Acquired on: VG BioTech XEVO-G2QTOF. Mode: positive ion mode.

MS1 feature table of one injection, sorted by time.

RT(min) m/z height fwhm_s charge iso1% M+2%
3.95 370.243 4.3e2 2 - - -
3.95 363.149 2.9e2 1 - - -
3.95 467.123 3.1e2 1 - - -
3.95 363.141 6.7e2 3 - - -
3.96 158.002 2.8e2 1 - - -
3.96 363.136 3.4e2 1 - - -
3.97 466.119 3.6e2 1 - - -
3.97 169.980 3.0e2 1 - - -
3.97 182.988 3.6e2 1 - - -
3.98 171.995 3.0e2 1 - - -
3.99 206.084 7.2e2 2 - - -
3.99 252.088 3.8e2 1 - - -
3.99 206.081 5.4e2 2 - - -
3.99 130.968 4.2e2 1 - - -
4.00 612.156 5.8e2 1 - - -
4.00 251.174 4.3e2 2 - - -
4.01 465.098 5.5e2 0 - - -
4.01 110.020 5.5e2 3 - - -
4.01 186.956 3.4e2 4 - - -
4.02 465.095 3.2e2 1 - - -
4.03 130.966 5.0e2 12 - - -
4.03 465.108 4.5e2 1 - - -
4.04 226.181 3.3e2 1 - - -
4.05 225.150 3.4e2 1 - - -
4.06 358.226 3.8e2 1 - - -
4.06 186.957 4.3e2 1 - - -
4.07 465.110 5.6e2 2 - - -
4.07 169.978 4.2e2 3 - - -
4.07 227.164 3.3e2 1 - - -
4.07 207.138 3.2e2 1 - - -
4.08 611.167 3.4e2 1 - - -
4.08 130.969 3.3e2 2 - - -
4.08 634.128 3.2e2 1 - - -
4.08 186.958 3.3e2 1 - - -
4.09 337.577 3.4e2 1 - - -
4.09 209.154 5.3e2 3 - - -
4.09 227.164 3.2e2 1 - - -
4.09 304.054 4.6e2 1 - - -
4.10 128.950 4.0e2 4 - - -
4.10 433.103 3.6e2 0 - - -
4.10 614.650 3.3e2 1 - - -
4.10 433.117 3.8e2 3 - - -
4.11 503.026 3.5e2 1 - - -
4.11 633.128 5.7e2 1 - - -
4.12 169.975 3.0e2 2 - - -
4.12 154.988 2.9e2 1 - - -
4.13 186.953 2.8e2 2 - - -
4.16 633.110 2.8e2 1 - - -
4.16 111.021 6.4e2 2 - - -
4.16 839.289 2.9e2 2 1 40 -
4.16 186.957 3.4e2 4 - - -
4.19 614.138 4.1e2 3 - - -
4.19 317.062 4.0e2 2 - - -
4.19 1189.306 2.8e2 1 - - -
4.19 434.122 4.3e2 1 - - -
4.19 1242.239 3.8e2 2 1 90 40
4.19 614.636 2.9e2 1 - - -
4.20 317.058 7.1e2 2 - - -
4.20 649.088 3.0e2 3 - - -
4.20 182.986 3.0e2 1 - - -
4.20 503.032 3.7e2 1 - - -
4.20 434.108 3.2e2 3 - - -
4.20 648.077 3.0e2 3 - - -
4.20 129.055 3.4e2 1 - - -
4.20 337.576 3.2e2 1 - - -
4.21 1189.335 3.4e2 1 - - -
4.21 598.188 3.3e2 1 - - -
4.21 1242.226 2.9e2 1 - - -
4.21 169.978 3.6e2 3 - - -
4.21 1243.262 3.0e2 1 1 33 -
4.21 633.132 5.8e2 1 - - -
4.21 184.985 2.8e2 1 - - -
4.22 633.112 7.4e2 1 - - -
4.22 177.054 3.3e2 2 - - -
4.22 649.090 2.9e2 1 - - -
4.22 337.570 3.3e2 1 2 30 -
4.22 451.114 6.1e2 1 - - -
4.23 317.057 5.4e2 1 - - -
4.23 182.985 2.9e2 1 - - -
4.23 317.064 6.0e2 2 - - -
4.23 433.104 3.9e2 2 - - -
4.23 451.120 2.9e2 1 - - -
4.24 141.091 3.4e2 2 - - -
4.24 625.174 4.1e2 1 - - -
4.25 112.018 3.1e2 1 - - -
4.25 109.101 2.9e2 1 - - -
4.26 355.121 2.9e2 1 - - -
4.26 171.992 3.2e2 2 - - -
4.27 596.161 3.8e2 1 - - -
4.27 255.162 2.9e2 1 - - -
4.27 130.966 4.8e2 3 - - -
4.27 596.182 3.5e2 1 - - -
4.27 154.990 3.0e2 1 - - -
4.28 169.979 4.7e2 2 - - -
4.28 141.089 3.2e2 1 - - -
4.28 237.148 3.4e2 2 - - -
4.28 371.210 3.5e2 1 - - -
4.28 112.017 2.8e2 1 - - -
4.29 128.951 4.0e2 4 - - -
4.29 592.301 3.4e2 2 - - -
4.30 112.021 2.8e2 1 - - -
4.30 371.208 4.5e2 1 - - -
4.30 110.020 5.5e2 1 - - -
4.31 610.303 3.1e2 2 1 24 -
4.32 237.147 3.2e2 1 - - -
4.33 169.982 3.8e2 1 - - -
4.33 112.017 3.8e2 7 - - -
4.33 595.171 5.6e2 1 - - -
4.33 199.988 3.0e2 1 - - -
4.34 405.136 2.8e2 1 - - -
4.34 169.978 4.1e2 2 - - -
4.36 585.242 3.7e2 2 - - -
4.36 595.163 3.2e2 1 - - -
4.36 371.200 4.0e2 1 - - -
4.37 371.208 6.1e2 1 - - -
4.37 288.059 4.1e2 1 - - -
4.37 169.087 5.5e2 2 - - -
4.37 192.147 5.4e2 3 - - -
4.37 409.161 5.2e2 2 - - -
4.37 186.956 3.6e2 1 - - -
4.37 288.055 3.0e2 1 - - -
4.38 405.129 6.0e2 3 - - -
4.38 137.095 5.9e2 3 - - -
4.38 288.061 3.1e2 1 - - -
4.39 409.167 3.5e2 1 - - -
4.39 182.985 3.1e2 2 - - -
4.39 626.306 3.8e2 0 - - -
4.39 130.970 2.8e2 1 - - -
4.40 141.092 5.6e2 2 - - -
4.41 435.156 3.3e2 1 - - -
4.41 130.969 4.3e2 1 - - -
4.42 251.126 3.4e2 1 - - -
4.42 435.162 3.3e2 1 - - -
4.42 141.088 3.5e2 2 - - -
4.42 595.168 3.4e2 4 - - -
4.43 169.977 5.4e2 3 - - -
4.44 796.367 3.4e2 1 - - -
4.44 371.209 3.0e2 2 - - -
4.44 933.264 3.5e2 2 - - -
4.45 251.127 3.5e2 1 1 25 -
4.45 933.252 3.2e2 1 - - -
4.46 128.953 3.1e2 1 - - -
4.46 186.959 4.5e2 1 - - -
4.46 110.020 4.2e2 5 - - -
4.47 409.159 3.4e2 1 - - -
4.47 182.983 3.0e2 1 - - -
4.48 592.297 3.2e2 1 1 39 -
4.48 186.954 3.1e2 1 - - -
4.48 112.020 3.0e2 1 - - -
4.49 137.096 3.6e2 3 - - -
4.49 409.167 3.4e2 1 - - -
4.50 112.018 5.4e2 1 - - -
4.50 169.973 3.7e2 1 - - -
4.50 409.161 2.9e2 1 - - -
4.50 192.145 3.0e2 1 - - -
4.51 577.302 6.1e2 1 - - -
4.51 411.174 5.4e2 1 - - -
4.51 739.340 4.6e2 1 - - -
4.51 576.314 5.6e2 1 - - -
4.51 209.156 4.6e2 1 - - -
4.51 128.951 4.3e2 2 - - -
4.51 251.127 3.9e2 1 - - -
4.52 374.235 3.9e2 1 - - -
4.52 594.307 3.0e2 1 1 36 -
4.52 215.104 3.0e2 1 - - -
4.53 374.224 7.4e2 2 1 23 -
4.53 233.122 3.4e2 1 - - -
4.53 739.353 5.1e2 3 - - -
4.54 251.129 3.3e2 1 - - -
4.54 109.101 3.9e2 1 - - -
4.54 739.341 2.8e2 1 - - -
4.55 411.180 6.6e2 1 - - -
4.55 405.130 4.0e2 2 - - -
4.56 624.282 5.7e2 1 1 42 -
4.56 195.138 3.4e2 2 - - -
4.56 186.956 4.4e2 16 - - -
4.56 233.118 3.9e2 3 - - -
4.56 130.966 5.3e2 11 - - -
4.57 112.019 3.9e2 2 - - -
4.57 153.129 2.9e2 2 - - -
4.58 592.298 4.0e2 2 - - -
4.58 624.281 5.8e2 1 - - -
4.59 191.143 4.7e2 2 - - -
4.59 583.229 2.9e2 1 - - -
4.59 286.638 3.1e2 1 - - -
4.60 624.289 4.5e2 1 - - -
4.60 169.978 5.2e2 3 - - -
4.60 110.022 4.0e2 1 - - -
4.60 125.098 3.3e2 2 - - -
4.61 169.086 4.9e2 2 - - -
4.62 286.639 5.8e2 1 - - -
4.62 277.632 3.6e2 3 - - -
4.62 572.268 3.0e2 1 1 38 -
4.62 236.145 2.8e2 2 - - -
4.62 592.298 5.2e2 1 - - -
4.63 505.201 3.5e2 1 1 22 -
4.63 184.983 3.5e2 1 - - -
4.64 119.085 2.8e2 2 - - -
4.65 609.279 5.0e2 2 - - -
4.65 505.210 3.8e2 1 - - -
